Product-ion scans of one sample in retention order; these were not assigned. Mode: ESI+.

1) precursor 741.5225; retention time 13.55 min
BEGIN PEAKS
646.6276, 100
682.6537, 77
664.6424, 29
494.4923, 23
512.5029, 19
382.3836, 18
381.3809, 11
645.6238, 10
681.6467, 5
663.6295, 4
364.3582, 4
681.6263, 3
365.3587, 3
END PEAKS

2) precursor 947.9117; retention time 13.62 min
BEGIN PEAKS
947.9089, 100
645.6232, 35
647.6452, 30
929.9344, 11
381.3799, 9
929.8882, 8
645.6707, 5
663.6233, 4
364.3558, 4
100.1122, 2
383.3887, 2
651.4421, 2
END PEAKS

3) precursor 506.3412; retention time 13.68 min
BEGIN PEAKS
506.3384, 100
74.0991, 28
60.0830, 21
89.0600, 7
85.1039, 7
86.1003, 5
46.0674, 5
149.0225, 4
174.1235, 2
80.0531, 2
END PEAKS

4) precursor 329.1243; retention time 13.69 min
BEGIN PEAKS
98.9849, 100
174.9914, 12
284.1854, 10
133.0636, 9
171.0775, 9
176.9906, 9
80.9759, 8
163.0752, 6
105.0705, 5
91.0520, 5
121.0704, 4
73.0287, 4
121.0623, 4
107.0486, 3
235.1421, 3
229.0996, 3
100.9870, 3
93.0709, 3
END PEAKS

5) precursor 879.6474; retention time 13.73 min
BEGIN PEAKS
195.0357, 100
879.6439, 66
685.6330, 24
667.6168, 15
667.5889, 10
116.9679, 8
606.5656, 6
403.3526, 5
384.3255, 4
END PEAKS

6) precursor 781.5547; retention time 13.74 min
BEGIN PEAKS
723.6011, 100
781.5518, 23
682.6559, 21
646.6341, 18
382.3956, 4
664.6440, 3
681.6274, 3
335.1243, 3
END PEAKS

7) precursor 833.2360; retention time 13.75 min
BEGIN PEAKS
833.2393, 100
355.0692, 36
281.0545, 35
341.0212, 26
356.0698, 20
282.0523, 19
283.0165, 15
221.0833, 12
147.0635, 11
342.0193, 6
551.5234, 5
207.0343, 4
504.1053, 2
222.0950, 2
416.0453, 2
130.1585, 1
END PEAKS

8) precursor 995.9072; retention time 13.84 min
BEGIN PEAKS
995.9097, 100
665.5916, 80
401.3544, 26
384.3291, 23
977.8890, 20
683.6251, 8
667.6172, 6
695.6195, 5
695.6528, 5
694.6063, 3
END PEAKS

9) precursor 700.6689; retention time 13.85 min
BEGIN PEAKS
665.5953, 100
384.3241, 41
401.3499, 32
683.6019, 25
355.2974, 3
367.2950, 3
END PEAKS

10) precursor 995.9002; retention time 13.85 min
BEGIN PEAKS
665.5999, 100
995.9149, 88
384.3353, 38
401.3505, 34
665.5674, 19
695.6309, 19
977.9178, 17
384.3010, 11
683.6202, 7
977.8839, 6
683.5925, 5
693.6053, 4
683.6498, 4
END PEAKS

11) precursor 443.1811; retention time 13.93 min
BEGIN PEAKS
119.0825, 100
114.1250, 61
86.1042, 21
END PEAKS

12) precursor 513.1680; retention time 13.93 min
BEGIN PEAKS
173.0774, 100
101.0622, 76
END PEAKS

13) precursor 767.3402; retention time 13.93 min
BEGIN PEAKS
767.3347, 100
395.1769, 12
705.6078, 11
705.6429, 7
707.5972, 6
705.5612, 5
102.1252, 2
705.5809, 2
705.6716, 2
395.1969, 2
395.1450, 2
END PEAKS

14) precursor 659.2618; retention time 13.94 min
BEGIN PEAKS
659.2620, 100
641.5821, 19
642.5970, 9
386.3476, 7
602.2181, 6
384.3236, 5
545.1704, 4
529.2113, 4
545.1985, 3
377.3571, 3
640.5879, 2
105.0746, 2
376.3426, 2
360.3123, 2
591.2271, 2
387.3286, 1
385.3241, 1
375.3480, 1
END PEAKS

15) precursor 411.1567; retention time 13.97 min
BEGIN PEAKS
217.0142, 100
353.1411, 71
80.9497, 34
80.0542, 30
59.0491, 23
290.2469, 13
248.1973, 12
END PEAKS

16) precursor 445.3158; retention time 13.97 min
BEGIN PEAKS
445.3080, 100
445.1966, 16
445.2516, 16
445.2750, 13
445.3383, 5
445.1493, 3
END PEAKS

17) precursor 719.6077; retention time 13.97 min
BEGIN PEAKS
666.6005, 100
702.6249, 34
719.6119, 31
684.6036, 28
385.3285, 25
402.3507, 21
384.3282, 16
401.3512, 15
105.0713, 3
END PEAKS

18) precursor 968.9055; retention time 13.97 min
BEGIN PEAKS
667.6022, 100
951.8746, 58
384.3149, 22
666.6016, 22
951.9111, 20
719.6158, 18
668.6337, 17
666.5882, 17
401.3521, 15
386.3415, 14
666.6137, 12
385.3488, 12
951.8297, 12
665.5916, 10
668.5998, 7
385.3356, 6
403.3602, 6
402.3510, 6
END PEAKS

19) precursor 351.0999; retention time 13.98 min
BEGIN PEAKS
351.1026, 100
291.1353, 5
END PEAKS

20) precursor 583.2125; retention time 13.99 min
BEGIN PEAKS
583.2126, 100
515.2028, 22
498.2090, 6
498.1859, 4
195.0418, 3
211.1098, 3
371.0632, 2
163.0792, 2
END PEAKS

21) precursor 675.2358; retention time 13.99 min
BEGIN PEAKS
675.2260, 100
640.5859, 54
658.5881, 36
358.3162, 14
359.3064, 13
376.3453, 12
402.3580, 8
384.3178, 5
639.6045, 5
375.3350, 5
658.4828, 4
385.3221, 2
359.3276, 2
358.3036, 2
END PEAKS

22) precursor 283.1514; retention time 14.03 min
BEGIN PEAKS
133.0873, 100
57.0689, 65
70.0760, 36
55.0538, 16
END PEAKS

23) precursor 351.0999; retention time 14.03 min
BEGIN PEAKS
351.0964, 100
200.8574, 12
55.0191, 6
43.0207, 6
END PEAKS

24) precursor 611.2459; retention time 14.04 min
BEGIN PEAKS
611.2443, 100
356.0706, 88
355.0697, 57
221.0845, 26
266.9989, 23
282.0507, 16
401.9820, 16
267.9973, 14
400.9876, 10
73.0485, 10
281.0540, 9
147.0647, 9
148.0638, 7
416.0336, 6
222.0836, 6
372.1104, 5
327.9648, 4
74.0507, 4
END PEAKS

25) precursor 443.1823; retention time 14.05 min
BEGIN PEAKS
443.1761, 100
114.1279, 18
155.0645, 5
END PEAKS

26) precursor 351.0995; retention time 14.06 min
BEGIN PEAKS
351.1027, 100
80.0539, 12
180.9030, 4
END PEAKS

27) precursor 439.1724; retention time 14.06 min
BEGIN PEAKS
318.2910, 100
360.3285, 74
80.0515, 69
276.2289, 43
163.0738, 41
107.0480, 31
105.0682, 27
91.0528, 19
371.1430, 17
276.2501, 14
94.0672, 8
END PEAKS

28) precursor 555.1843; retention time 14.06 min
BEGIN PEAKS
418.1810, 100
80.0499, 87
133.0667, 34
END PEAKS

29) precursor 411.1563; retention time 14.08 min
BEGIN PEAKS
411.1511, 100
217.0168, 11
353.1368, 3
133.0905, 3
327.0922, 2
394.3199, 2
80.9507, 2
248.2007, 1
80.0493, 1
83.0897, 1
121.0642, 1
END PEAKS

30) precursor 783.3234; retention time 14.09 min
BEGIN PEAKS
783.3218, 100
411.1430, 20
723.6061, 12
725.6049, 10
723.5814, 10
725.6292, 8
524.4792, 6
723.6512, 3
725.5731, 2
102.1329, 2
411.1640, 2
707.5938, 2
395.1941, 2
393.2983, 2
723.5524, 1
102.1257, 1
244.8244, 1
END PEAKS

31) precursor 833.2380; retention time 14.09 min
BEGIN PEAKS
833.2328, 100
355.0699, 25
356.0678, 12
266.9995, 10
281.0538, 9
430.0986, 9
783.3019, 8
356.0510, 7
207.0265, 6
702.6217, 6
503.1241, 5
283.0155, 5
490.0652, 3
147.0657, 2
504.0892, 1
282.0448, 1
END PEAKS

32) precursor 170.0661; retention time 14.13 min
BEGIN PEAKS
68.9839, 100
86.9935, 29
110.0088, 18
66.0210, 11
END PEAKS

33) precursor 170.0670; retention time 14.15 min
BEGIN PEAKS
68.9836, 100
86.9934, 29
110.0093, 18
66.0206, 11
84.9601, 6
END PEAKS

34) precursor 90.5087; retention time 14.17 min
BEGIN PEAKS
57.9356, 100
83.9372, 19
41.0282, 8
56.9644, 7
84.9433, 5
49.9883, 4
40.0211, 3
END PEAKS

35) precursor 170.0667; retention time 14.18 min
BEGIN PEAKS
68.9836, 100
86.9958, 24
84.9605, 17
110.0098, 15
96.9879, 9
140.9136, 8
96.9412, 7
128.9566, 5
67.9343, 4
71.9290, 4
40.9740, 4
56.9445, 3
96.9307, 3
END PEAKS

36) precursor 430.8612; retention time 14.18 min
BEGIN PEAKS
214.9184, 100
140.9189, 35
256.9645, 24
218.9158, 5
END PEAKS

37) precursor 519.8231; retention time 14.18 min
BEGIN PEAKS
214.9177, 100
170.9269, 23
344.8694, 19
194.8607, 14
204.8922, 12
84.9646, 11
281.0438, 7
230.8879, 6
340.7675, 4
332.9646, 4
END PEAKS

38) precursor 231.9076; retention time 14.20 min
BEGIN PEAKS
84.9608, 100
157.8891, 18
112.9203, 13
95.9241, 8
72.9390, 8
113.8982, 7
172.9306, 6
112.8986, 6
128.8863, 6
56.9677, 6
128.9440, 5
116.9387, 5
156.8892, 4
74.9318, 4
85.9636, 4
END PEAKS

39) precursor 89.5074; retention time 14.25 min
BEGIN PEAKS
81.9384, 100
55.9367, 33
72.9385, 10
82.9418, 7
79.9427, 5
68.9940, 5
71.9308, 4
END PEAKS

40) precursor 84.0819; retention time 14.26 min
BEGIN PEAKS
42.0382, 100
57.9379, 30
41.0436, 26
43.0583, 15
40.0208, 3
END PEAKS

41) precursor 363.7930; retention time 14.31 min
BEGIN PEAKS
172.8617, 100
274.8075, 91
318.7939, 87
201.8895, 62
215.7927, 48
143.8558, 46
363.7892, 28
323.0657, 26
246.8627, 23
246.8037, 23
230.8875, 22
84.9615, 22
201.8624, 21
214.9276, 16
276.9030, 12
274.7924, 12
216.8171, 11
72.9393, 9
END PEAKS

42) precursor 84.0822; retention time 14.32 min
BEGIN PEAKS
42.0375, 100
41.0425, 38
57.9370, 22
43.0578, 17
END PEAKS

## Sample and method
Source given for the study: unidentified soil organisms
Acquired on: TripleTOF 5600
Method: positive mode, TripleTOF 5600
Material: soil
Dataset: Nitrogen deposition soil samples
Tags: untargeted soil metabolomics
